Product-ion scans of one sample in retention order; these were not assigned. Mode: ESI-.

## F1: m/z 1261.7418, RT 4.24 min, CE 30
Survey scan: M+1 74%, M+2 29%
mz I(rel)
87.008 48
257.115 25
290.090 34
304.237 100
388.089 26
1179.736 36
1185.871 31
1201.696 33
1210.012 30

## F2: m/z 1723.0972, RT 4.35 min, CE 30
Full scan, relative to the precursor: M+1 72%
mz I(rel)
74.887 19
78.958 26
228.385 20
241.010 25
281.248 44
304.259 100
468.589 21
679.330 26
710.649 36
835.542 32
911.561 38
1262.204 26
1456.066 23

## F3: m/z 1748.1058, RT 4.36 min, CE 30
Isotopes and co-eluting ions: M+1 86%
mz I(rel)
78.958 16
97.408 14
220.307 14
241.012 50
255.234 25
281.250 84
304.250 82
331.265 21
388.247 14
579.310 16
667.777 15
713.524 22
835.536 74
911.572 100

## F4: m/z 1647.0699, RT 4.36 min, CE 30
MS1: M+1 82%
mz I(rel)
71.461 18
88.309 19
126.226 18
130.774 20
157.783 20
180.229 22
228.917 20
241.011 18
304.249 100
519.138 27
710.635 24
747.497 22
835.532 33
1607.475 23

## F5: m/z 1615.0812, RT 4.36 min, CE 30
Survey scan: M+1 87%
mz I(rel)
130.488 19
181.793 21
248.801 19
255.230 26
304.260 100
535.431 22
835.534 31

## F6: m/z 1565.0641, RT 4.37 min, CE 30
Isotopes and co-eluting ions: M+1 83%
mz I(rel)
77.176 19
82.264 16
85.426 15
115.777 14
121.059 16
150.706 17
152.995 18
241.013 22
281.249 18
283.265 24
293.054 19
304.250 100
355.618 15
835.530 89

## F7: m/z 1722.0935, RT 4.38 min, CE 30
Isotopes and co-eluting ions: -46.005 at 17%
mz I(rel)
78.958 24
90.023 15
146.169 16
152.995 18
241.012 34
255.232 29
281.248 28
283.264 29
304.242 100
713.632 23
835.541 34
885.555 29
886.560 55
983.524 18

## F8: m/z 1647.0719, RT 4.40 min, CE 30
mz I(rel)
72.927 16
91.382 15
241.011 25
248.384 18
283.263 29
303.231 25
304.246 100
431.236 17
508.724 15
676.166 19
713.624 35
885.552 33
886.552 52
1177.421 16

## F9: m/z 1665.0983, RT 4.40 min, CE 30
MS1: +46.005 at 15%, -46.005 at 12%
mz I(rel)
71.838 15
71.960 16
74.682 15
128.697 14
129.315 14
138.755 15
206.920 15
241.011 17
283.265 34
304.246 100
444.959 15
713.697 24
885.540 60
886.554 65

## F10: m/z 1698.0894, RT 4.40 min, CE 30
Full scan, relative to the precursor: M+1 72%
mz I(rel)
78.958 20
152.995 22
241.012 41
275.821 22
281.249 100
283.263 26
304.226 40
304.265 49
447.442 20
710.676 29
861.541 43
885.558 36
886.554 69
1144.517 21

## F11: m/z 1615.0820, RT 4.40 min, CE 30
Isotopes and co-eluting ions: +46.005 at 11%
mz I(rel)
98.968 21
104.261 27
191.363 24
241.012 32
304.226 55
304.265 75
400.915 27
500.521 28
713.787 27
834.239 29
885.547 41
886.545 100

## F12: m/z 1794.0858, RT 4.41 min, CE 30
mz I(rel)
152.994 24
213.079 21
241.012 25
304.261 100
449.108 23
713.886 39
885.539 43
886.550 76
1023.630 28
1110.620 23

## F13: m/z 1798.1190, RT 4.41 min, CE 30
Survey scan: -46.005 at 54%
mz I(rel)
91.076 27
139.921 31
171.542 31
304.264 100
344.305 31
426.735 29
560.388 37
886.548 44
911.559 57
912.586 38

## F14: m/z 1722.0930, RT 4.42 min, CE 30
mz I(rel)
78.958 36
152.995 22
241.012 64
253.216 10
255.233 21
281.248 21
283.264 72
303.232 31
304.263 19
419.256 10
835.530 47
836.540 48
885.548 100
886.555 53

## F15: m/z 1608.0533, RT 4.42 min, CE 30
mz I(rel)
76.917 15
105.546 15
196.191 17
304.245 100
423.903 20
713.647 62
885.554 64

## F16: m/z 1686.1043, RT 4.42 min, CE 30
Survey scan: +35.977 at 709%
mz I(rel)
231.853 12
283.266 22
304.251 68
885.558 100

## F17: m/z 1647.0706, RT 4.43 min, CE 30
mz I(rel)
78.958 7
90.014 5
150.688 5
152.995 5
241.011 27
269.401 5
283.264 27
303.233 27
304.229 15
304.270 10
581.310 6
885.548 100
1078.575 5
1145.021 5

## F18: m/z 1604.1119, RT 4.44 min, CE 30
mz I(rel)
71.314 21
78.958 22
94.625 21
98.287 24
100.608 25
103.394 22
118.071 24
124.315 28
241.011 34
304.261 100
612.897 24
713.562 46
885.564 32
886.554 54

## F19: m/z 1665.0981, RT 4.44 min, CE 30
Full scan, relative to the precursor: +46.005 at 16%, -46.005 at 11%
mz I(rel)
220.436 30
241.013 33
283.267 31
303.106 26
304.232 100
304.267 40
324.794 24
710.647 45
885.550 50
886.559 97
1079.726 27
1508.376 28

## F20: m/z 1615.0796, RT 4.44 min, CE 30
mz I(rel)
77.985 13
86.739 16
108.250 16
116.232 17
170.754 19
196.717 18
241.012 20
283.264 22
304.248 80
376.331 18
424.163 18
669.958 18
710.673 22
885.548 100

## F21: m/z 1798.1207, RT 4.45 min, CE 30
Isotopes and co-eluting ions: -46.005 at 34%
mz I(rel)
78.958 48
152.995 35
217.508 13
241.011 67
283.265 79
284.267 20
303.234 48
304.237 50
419.260 13
710.651 14
885.550 72
886.556 85
911.566 92
912.578 100

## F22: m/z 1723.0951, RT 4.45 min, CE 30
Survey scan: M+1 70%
mz I(rel)
78.958 23
152.995 20
241.012 90
281.916 17
283.264 92
284.266 18
303.236 24
304.229 80
713.489 17
835.535 66
836.539 25
885.556 100
886.557 96
1185.913 17

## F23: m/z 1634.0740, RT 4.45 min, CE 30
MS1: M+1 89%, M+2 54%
mz I(rel)
70.583 7
78.958 12
140.881 9
179.745 8
235.962 8
241.012 30
283.265 53
303.233 32
304.255 52
454.491 9
581.311 10
583.444 9
713.629 15
885.548 100

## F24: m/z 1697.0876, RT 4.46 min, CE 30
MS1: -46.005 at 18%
mz I(rel)
78.958 53
104.498 12
152.994 40
241.012 45
259.787 12
283.264 100
303.234 25
304.253 41
310.062 13
441.165 13
710.667 15
885.550 95
886.554 99
1298.384 13

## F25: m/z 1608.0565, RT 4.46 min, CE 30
mz I(rel)
78.958 12
169.975 10
241.012 10
283.264 34
304.257 48
321.346 10
360.243 10
432.769 10
439.889 10
491.973 10
629.307 9
798.952 9
885.551 100
925.170 9

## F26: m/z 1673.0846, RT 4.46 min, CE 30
mz I(rel)
152.996 7
198.697 8
241.012 24
281.249 26
283.265 43
303.232 13
304.229 28
304.271 15
713.765 9
713.885 8
735.982 8
861.555 8
885.556 100
1328.260 9

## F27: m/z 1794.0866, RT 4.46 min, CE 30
mz I(rel)
76.331 20
89.648 18
116.818 19
131.447 19
136.483 22
143.045 21
193.090 21
304.240 100
309.232 24
493.193 21
710.617 25
803.512 23
1669.388 30

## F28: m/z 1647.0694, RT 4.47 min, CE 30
mz I(rel)
78.843 10
78.958 15
161.406 12
238.788 12
241.011 14
272.278 12
283.264 44
304.238 56
470.465 12
713.096 14
806.269 11
885.545 100
1609.706 11
1637.039 15

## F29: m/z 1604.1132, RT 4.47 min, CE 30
mz I(rel)
75.811 44
80.655 45
121.041 48
154.742 49
283.266 60
304.229 64
304.261 91
409.604 53
585.951 51
710.675 64
802.572 53
885.540 100
886.549 54
1455.626 51

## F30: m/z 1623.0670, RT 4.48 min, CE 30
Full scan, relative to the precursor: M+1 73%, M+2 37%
mz I(rel)
77.809 12
78.958 21
79.149 14
88.136 12
92.114 15
152.995 62
283.265 100
284.269 17
304.244 69
710.595 16
723.506 18

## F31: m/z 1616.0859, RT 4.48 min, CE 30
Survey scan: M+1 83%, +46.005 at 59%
mz I(rel)
78.958 29
94.819 23
120.244 25
166.359 21
283.265 45
304.264 100
692.207 26
713.026 44
960.982 28

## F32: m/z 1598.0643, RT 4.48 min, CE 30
mz I(rel)
78.958 33
91.518 20
152.995 100
244.674 18
271.360 17
281.249 93
283.264 87
304.260 82
503.102 21
712.589 17
712.709 27
723.497 24
941.556 20
1399.527 17

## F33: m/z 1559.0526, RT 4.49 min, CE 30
mz I(rel)
78.958 48
100.114 16
110.813 13
112.778 17
152.995 52
245.392 15
283.263 100
304.227 31
304.266 28
337.988 13
419.256 19
437.270 13
723.499 63
810.530 51

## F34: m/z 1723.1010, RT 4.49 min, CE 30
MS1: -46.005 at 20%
mz I(rel)
161.195 43
170.528 41
241.011 72
279.231 41
283.264 74
304.225 79
304.265 100
364.134 41
407.949 38
552.293 46
712.786 58
886.546 44
982.061 43
1299.179 44

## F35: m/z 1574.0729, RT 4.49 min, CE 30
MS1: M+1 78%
mz I(rel)
109.974 13
111.024 12
111.871 12
151.120 12
152.994 21
245.410 12
273.371 12
274.464 13
281.248 100
304.259 36
381.427 15
710.695 17
747.523 13
825.571 17

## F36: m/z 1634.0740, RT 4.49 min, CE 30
mz I(rel)
79.321 7
102.477 7
123.235 8
152.995 13
234.129 8
241.012 36
278.864 8
283.264 41
303.233 32
304.237 32
304.273 14
511.482 7
801.186 7
885.553 100

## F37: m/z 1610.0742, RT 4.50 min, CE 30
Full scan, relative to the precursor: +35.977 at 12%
mz I(rel)
78.958 12
81.779 9
109.728 10
152.995 11
180.357 10
239.146 10
241.013 20
279.233 18
283.266 15
304.234 48
353.298 11
713.612 12
822.267 11
861.551 100

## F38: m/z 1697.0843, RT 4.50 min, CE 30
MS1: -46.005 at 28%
mz I(rel)
75.946 12
78.957 13
106.723 10
152.995 11
222.010 11
241.011 11
259.241 11
283.264 52
288.116 10
303.233 15
304.230 30
304.267 17
710.670 13
885.549 100

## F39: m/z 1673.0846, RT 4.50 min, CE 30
mz I(rel)
78.958 24
152.995 17
241.012 23
279.233 15
283.264 79
285.563 14
304.259 39
362.812 14
743.606 14
767.001 14
861.549 100
885.550 22
956.707 14
996.657 13

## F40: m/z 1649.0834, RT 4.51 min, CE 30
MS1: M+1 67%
mz I(rel)
78.958 30
95.589 17
134.174 15
152.995 63
159.433 15
226.411 17
262.078 19
263.984 18
283.264 96
304.242 100
419.259 32
507.378 18
1358.662 18
1467.454 18

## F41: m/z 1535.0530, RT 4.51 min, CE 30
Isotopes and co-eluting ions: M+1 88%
mz I(rel)
70.700 12
115.781 11
152.994 14
262.746 13
281.249 100
304.234 18
363.407 11
416.356 12
417.245 18
472.204 12
699.487 22
710.615 14
747.239 14
1240.778 14

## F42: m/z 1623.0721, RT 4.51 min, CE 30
mz I(rel)
72.838 23
100.897 18
102.198 19
116.098 19
128.323 18
214.584 22
281.249 72
283.265 42
304.256 100
324.178 20
357.918 26
461.140 19
861.536 20
1091.788 20

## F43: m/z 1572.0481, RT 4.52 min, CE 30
mz I(rel)
72.062 17
78.958 25
80.595 14
83.894 16
134.770 16
137.824 15
152.995 33
161.713 17
172.628 16
283.264 100
304.234 43
304.268 26
419.257 19
710.594 21

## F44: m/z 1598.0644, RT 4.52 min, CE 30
mz I(rel)
78.958 22
89.806 16
116.351 20
152.995 70
226.460 16
239.128 17
281.249 33
283.265 84
304.240 100
419.257 22
669.269 19
712.635 29
1079.351 18
1240.848 20

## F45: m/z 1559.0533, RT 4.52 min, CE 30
mz I(rel)
93.233 16
152.995 58
223.025 15
283.264 100
304.239 66
419.256 24
471.894 17
509.035 16
710.620 20
723.497 27
939.968 15
1300.125 17
1350.537 14
1538.677 15

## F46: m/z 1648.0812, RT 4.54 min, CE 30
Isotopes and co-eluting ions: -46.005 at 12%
mz I(rel)
84.652 18
130.525 17
152.995 23
220.025 18
281.250 24
283.265 75
304.235 100
381.797 20
417.735 23
697.631 20
713.537 19
909.835 22
1333.638 22
1554.520 23

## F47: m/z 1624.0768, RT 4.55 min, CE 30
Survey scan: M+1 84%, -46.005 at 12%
mz I(rel)
82.375 19
91.381 19
167.022 20
204.200 21
283.264 29
304.236 100
502.626 21
510.928 20
569.279 20
597.963 18
713.259 25
1005.714 21
1012.630 24
1123.852 19

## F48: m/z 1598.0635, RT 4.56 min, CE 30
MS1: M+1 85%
mz I(rel)
70.406 21
78.730 21
78.958 29
85.063 24
94.563 20
109.348 24
152.995 36
188.833 21
283.264 100
304.226 32
304.260 64
419.260 27
424.311 25
470.802 28

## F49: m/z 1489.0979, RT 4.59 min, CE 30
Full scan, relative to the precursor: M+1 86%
mz I(rel)
78.958 26
108.846 14
152.995 61
279.233 23
281.248 56
283.265 100
293.115 14
304.261 58
408.726 12
575.586 14
618.258 16
699.491 60
711.891 18
786.525 56

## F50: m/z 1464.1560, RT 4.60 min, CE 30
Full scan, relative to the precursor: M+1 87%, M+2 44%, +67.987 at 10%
mz I(rel)
78.958 28
168.042 31
687.545 100

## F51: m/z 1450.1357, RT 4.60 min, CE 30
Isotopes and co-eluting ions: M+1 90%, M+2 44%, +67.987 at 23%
mz I(rel)
78.958 26
168.043 32
304.238 12
687.546 100

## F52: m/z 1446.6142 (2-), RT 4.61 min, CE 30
mz I(rel)
78.957 64
83.888 12
123.842 12
124.202 12
168.043 24
281.247 21
283.264 20
304.250 67
683.620 12
687.548 100
688.544 15
699.498 21
800.541 16
2854.380 13

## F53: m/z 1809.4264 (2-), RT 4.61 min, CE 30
mz I(rel)
74.567 4
78.958 19
168.043 29
224.129 4
229.474 4
289.839 4
304.242 23
687.545 100
688.550 37
710.582 8
806.757 5
1083.165 4
1122.346 5

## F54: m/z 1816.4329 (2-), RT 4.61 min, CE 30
mz I(rel)
78.766 4
78.958 32
83.159 4
107.998 5
168.042 38
203.639 4
304.246 22
687.546 100
688.547 23
710.560 6
792.053 5
1077.852 5

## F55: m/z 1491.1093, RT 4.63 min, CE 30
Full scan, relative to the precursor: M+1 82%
mz I(rel)
78.958 26
168.042 24
182.788 5
210.891 6
304.234 14
304.269 6
332.100 4
636.123 6
687.547 100
710.509 6
1455.444 6
1465.176 5

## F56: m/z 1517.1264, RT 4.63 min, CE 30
mz I(rel)
71.399 11
76.699 10
78.958 14
116.791 12
139.969 11
168.042 18
178.343 12
186.545 13
304.234 51
428.679 15
687.542 100
710.551 17
1144.649 13

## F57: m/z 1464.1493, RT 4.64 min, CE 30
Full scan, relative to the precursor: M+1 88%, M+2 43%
mz I(rel)
78.958 21
168.042 24
687.545 100

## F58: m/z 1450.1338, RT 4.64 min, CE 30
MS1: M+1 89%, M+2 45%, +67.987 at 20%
mz I(rel)
78.958 18
168.042 24
304.258 5
687.545 100

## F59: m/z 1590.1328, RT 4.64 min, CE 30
mz I(rel)
99.991 19
162.040 19
228.679 19
241.013 22
267.792 19
283.266 20
304.255 100
305.249 23
496.658 21
710.650 19
887.558 32
888.564 91
1384.088 20
1395.036 20

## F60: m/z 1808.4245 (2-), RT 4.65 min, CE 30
mz I(rel)
78.958 29
168.042 26
304.225 10
304.265 12
687.545 100
688.551 34
689.547 6
713.856 6
2230.817 4
3036.772 4

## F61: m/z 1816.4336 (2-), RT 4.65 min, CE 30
mz I(rel)
78.958 28
79.536 6
82.958 5
88.335 6
91.441 5
151.871 5
168.042 27
304.240 24
337.047 5
623.797 6
687.548 100
688.551 37
2853.851 6
3147.074 7

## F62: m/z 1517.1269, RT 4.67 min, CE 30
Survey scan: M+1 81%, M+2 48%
mz I(rel)
78.958 30
81.443 13
103.700 15
168.042 29
203.067 13
283.695 14
304.236 64
376.287 15
464.163 16
542.402 13
620.057 14
687.542 100
852.678 15
1209.671 14

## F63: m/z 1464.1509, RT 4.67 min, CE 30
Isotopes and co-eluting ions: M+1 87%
mz I(rel)
78.958 30
168.042 33
304.241 12
687.546 100

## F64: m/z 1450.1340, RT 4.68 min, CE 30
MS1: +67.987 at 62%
mz I(rel)
78.958 26
168.042 26
208.033 7
255.213 6
279.958 6
304.240 32
687.544 100
712.368 8

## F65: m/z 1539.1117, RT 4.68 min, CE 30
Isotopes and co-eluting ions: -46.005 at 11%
mz I(rel)
78.958 38
152.995 60
203.093 10
283.265 100
304.246 53
419.258 19
437.265 12
462.507 9
481.290 9
712.145 15
749.513 14
836.546 18
958.208 11
1372.991 10

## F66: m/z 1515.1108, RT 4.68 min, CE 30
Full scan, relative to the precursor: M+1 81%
mz I(rel)
78.958 38
118.803 17
152.995 36
283.265 88
304.244 100
305.247 19
339.539 18
419.257 20
712.812 24
712.933 22
725.511 30
812.541 25
898.736 17
967.411 18

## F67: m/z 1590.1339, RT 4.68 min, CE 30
mz I(rel)
132.419 27
187.009 27
226.300 33
238.912 31
304.266 75
710.618 43
853.640 31
869.915 29
887.560 100

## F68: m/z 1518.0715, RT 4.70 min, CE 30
mz I(rel)
78.958 19
152.995 48
283.265 100
304.222 20
304.262 48
305.250 18
452.937 12
540.586 12
674.081 13
725.506 44
812.543 17
1028.598 11
1202.568 12
1389.635 11

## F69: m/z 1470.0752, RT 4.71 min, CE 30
mz I(rel)
126.130 4
227.202 59
238.949 5
255.233 100
255.261 6
304.255 19
315.730 4
690.509 59
710.584 6
964.295 6

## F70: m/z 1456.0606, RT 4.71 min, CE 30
mz I(rel)
171.053 11
227.201 56
255.233 100
284.854 12
304.251 54
690.506 74
710.529 13

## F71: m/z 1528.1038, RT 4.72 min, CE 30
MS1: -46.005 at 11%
mz I(rel)
70.687 16
78.958 26
88.752 15
93.819 14
97.409 15
146.902 17
152.995 25
215.290 17
283.264 73
304.237 100
443.341 16
713.728 22
713.850 20
725.506 22

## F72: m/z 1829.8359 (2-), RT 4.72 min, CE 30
mz I(rel)
78.958 18
105.312 12
152.995 45
227.202 51
255.233 100
283.267 52
304.257 47
328.733 13
532.492 13
690.507 19
710.680 16
1070.799 12
1224.212 12
2037.936 12

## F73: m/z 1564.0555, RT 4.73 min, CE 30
mz I(rel)
72.746 13
78.958 21
91.128 15
152.995 100
234.232 15
249.858 16
283.263 87
303.690 18
304.257 64
329.246 15
477.345 15
546.289 19
710.655 23
858.528 96

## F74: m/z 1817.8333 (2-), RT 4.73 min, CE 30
mz I(rel)
152.995 22
227.202 56
255.232 100
283.263 48
304.259 40
305.249 18
386.388 14
690.508 28
691.504 22
826.555 16
902.908 16
1777.098 18
2425.400 16
3422.448 18

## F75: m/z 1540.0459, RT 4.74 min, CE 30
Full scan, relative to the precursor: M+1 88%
mz I(rel)
78.958 37
98.206 9
152.995 98
174.917 11
227.200 16
255.233 42
271.227 20
281.248 14
283.265 100
304.241 56
305.247 17
419.252 12
711.552 13
834.528 94

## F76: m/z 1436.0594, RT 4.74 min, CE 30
mz I(rel)
233.287 17
269.702 15
303.233 100
304.228 40
304.265 44
466.252 16
720.498 34
721.501 18

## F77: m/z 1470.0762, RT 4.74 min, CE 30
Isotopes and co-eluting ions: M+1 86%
mz I(rel)
227.202 62
255.233 100
304.230 15
304.271 7
690.509 96
712.185 8

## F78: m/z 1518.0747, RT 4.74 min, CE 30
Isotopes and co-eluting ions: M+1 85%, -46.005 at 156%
mz I(rel)
78.958 32
126.300 22
152.995 34
283.264 100
304.264 45
305.248 22
419.256 22
432.180 21
551.896 24
639.515 23
710.567 24
710.698 22
725.514 47
812.534 28

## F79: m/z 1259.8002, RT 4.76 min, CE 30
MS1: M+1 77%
mz I(rel)
87.008 49
104.921 10
126.906 11
232.810 10
290.089 100
304.238 42
345.288 11
484.906 10
562.405 10
883.599 10
1259.784 50

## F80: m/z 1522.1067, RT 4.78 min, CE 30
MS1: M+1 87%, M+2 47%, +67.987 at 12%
mz I(rel)
94.420 7
119.399 5
161.502 6
172.029 6
227.202 43
253.217 69
255.233 100
281.249 40
304.232 28
716.526 91

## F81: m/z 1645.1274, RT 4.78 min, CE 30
mz I(rel)
82.824 10
91.272 10
150.668 11
152.996 15
241.012 19
283.265 17
304.228 25
304.269 34
378.154 13
712.194 20
807.165 12
913.579 100
970.136 11
1189.071 13

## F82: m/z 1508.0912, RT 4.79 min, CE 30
mz I(rel)
91.248 18
106.550 16
227.201 27
253.218 95
255.233 100
281.248 62
304.227 30
304.266 33
702.310 19
710.596 20
716.525 90
926.473 18
933.486 19
1215.119 18

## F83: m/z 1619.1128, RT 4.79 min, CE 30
mz I(rel)
131.455 24
150.050 20
180.023 19
188.415 22
283.264 30
304.250 100
335.087 22
633.838 19
710.596 23
887.563 97
888.562 76
951.806 21

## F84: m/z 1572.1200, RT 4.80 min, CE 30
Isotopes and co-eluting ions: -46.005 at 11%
mz I(rel)
83.652 9
111.040 9
146.115 10
163.096 10
253.216 20
255.233 100
281.247 11
303.234 18
304.251 55
549.801 10
623.378 10
710.627 13
716.521 40
766.539 39

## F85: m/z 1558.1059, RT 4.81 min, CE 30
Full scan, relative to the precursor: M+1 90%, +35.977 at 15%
mz I(rel)
151.033 13
162.282 20
253.218 32
255.234 100
265.352 15
303.234 56
304.233 71
304.272 27
390.431 15
463.566 14
713.546 20
716.519 32
766.556 22
1242.401 16

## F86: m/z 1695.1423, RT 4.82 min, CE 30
mz I(rel)
125.328 10
241.013 17
242.064 9
283.265 20
304.243 48
402.680 12
819.888 11
860.780 11
913.577 100
1587.536 12

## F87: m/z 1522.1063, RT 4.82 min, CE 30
mz I(rel)
75.129 10
89.309 11
98.411 10
252.116 10
253.218 73
255.233 100
304.248 67
364.834 11
420.110 10
603.481 13
710.622 14
712.244 10
716.523 99
1239.824 11

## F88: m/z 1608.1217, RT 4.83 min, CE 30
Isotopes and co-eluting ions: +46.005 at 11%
mz I(rel)
96.009 13
123.086 14
255.233 58
303.233 86
304.250 81
363.689 17
380.396 16
419.822 18
766.539 100
858.843 18

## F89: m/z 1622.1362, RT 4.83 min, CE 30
mz I(rel)
78.958 4
152.995 4
224.068 5
255.233 58
283.265 5
303.233 100
304.242 16
710.597 5
766.541 94

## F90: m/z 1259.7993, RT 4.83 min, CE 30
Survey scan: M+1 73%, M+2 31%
mz I(rel)
87.008 47
89.023 19
290.088 96
304.234 100
712.471 38

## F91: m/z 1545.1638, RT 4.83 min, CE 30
mz I(rel)
78.958 11
151.000 7
168.042 23
286.706 8
304.242 34
325.088 8
689.560 100
921.978 7
1422.580 7

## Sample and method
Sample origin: Homo sapiens
Instrument: Thermo Q Exactive HF hybrid Orbitrap
Sample: method: reversed phase C18, negative mode; mass range: highmz; genotype: HADHA mutant; time: 12 days; treatment: fatty acid supplementation; material: iPSC-derived cardiomyocytes
Project: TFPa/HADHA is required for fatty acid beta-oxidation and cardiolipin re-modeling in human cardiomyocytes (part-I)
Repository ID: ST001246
